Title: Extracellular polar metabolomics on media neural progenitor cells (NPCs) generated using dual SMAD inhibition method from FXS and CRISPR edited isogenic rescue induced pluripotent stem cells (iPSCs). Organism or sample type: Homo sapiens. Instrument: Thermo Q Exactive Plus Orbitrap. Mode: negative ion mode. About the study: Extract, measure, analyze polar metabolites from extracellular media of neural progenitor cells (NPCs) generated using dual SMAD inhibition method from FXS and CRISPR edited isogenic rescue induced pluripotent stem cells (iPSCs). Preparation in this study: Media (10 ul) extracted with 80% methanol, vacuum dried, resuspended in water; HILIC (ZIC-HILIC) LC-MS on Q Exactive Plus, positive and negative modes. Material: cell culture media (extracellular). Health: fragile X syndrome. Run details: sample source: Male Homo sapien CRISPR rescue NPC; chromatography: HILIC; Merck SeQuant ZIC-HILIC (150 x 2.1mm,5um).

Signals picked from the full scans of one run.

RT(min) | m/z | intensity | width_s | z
3.41 | 256.876 | 1.2e7 | 7 | 1
3.41 | 128.927 | 4.3e6 | 7 | -
3.41 | 260.870 | 1.3e6 | 7 | -
3.41 | 128.917 | 1.3e6 | 11 | -
3.41 | 254.879 | 8.6e6 | 8 | 1
3.43 | 72.992 | 2.8e6 | 10 | -
3.43 | 128.978 | 1.4e6 | 7 | -
3.43 | 72.942 | 1.2e6 | 17 | -
3.43 | 128.947 | 1.0e6 | 4 | -
3.43 | 123.901 | 9.7e5 | 11 | -
3.43 | 128.918 | 8.6e5 | 7 | -
3.46 | 84.942 | 1.9e8 | 6 | 1
3.46 | 145.051 | 5.0e6 | 6 | -
3.46 | 117.018 | 4.1e6 | 13 | -
3.46 | 118.903 | 2.7e6 | 18 | -
3.46 | 126.889 | 2.2e6 | 11 | -
3.46 | 134.035 | 2.0e6 | 4 | -
3.46 | 157.051 | 1.6e6 | 4 | -
3.46 | 82.948 | 1.5e6 | 7 | -
3.46 | 92.024 | 1.1e6 | 6 | -
3.48 | 124.990 | 9.0e5 | 6 | -
3.53 | 94.979 | 9.0e6 | 10 | -
3.53 | 134.046 | 5.6e6 | 6 | -
3.53 | 161.045 | 4.3e6 | 120 | -
3.53 | 107.035 | 2.9e6 | 4 | -
3.53 | 131.034 | 1.2e6 | 23 | -
3.55 | 141.018 | 1.0e6 | 62 | -
3.58 | 106.040 | 1.4e7 | 6 | -
3.60 | 89.023 | 2.0e6 | 7 | -
3.60 | 128.034 | 1.4e6 | 73 | -
3.62 | 83.024 | 3.9e6 | 13 | -
3.62 | 109.039 | 3.0e6 | 33 | -
3.62 | 82.028 | 1.5e6 | 13 | -
3.69 | 106.040 | 1.1e7 | 7 | -
3.69 | 137.034 | 1.8e6 | 17 | 1
3.72 | 133.991 | 2.0e6 | 13 | 1
3.72 | 131.034 | 1.1e6 | 19 | -
3.74 | 168.066 | 4.6e6 | 16 | 1
3.74 | 89.023 | 2.0e6 | 39 | -
3.74 | 150.055 | 1.3e6 | 16 | -
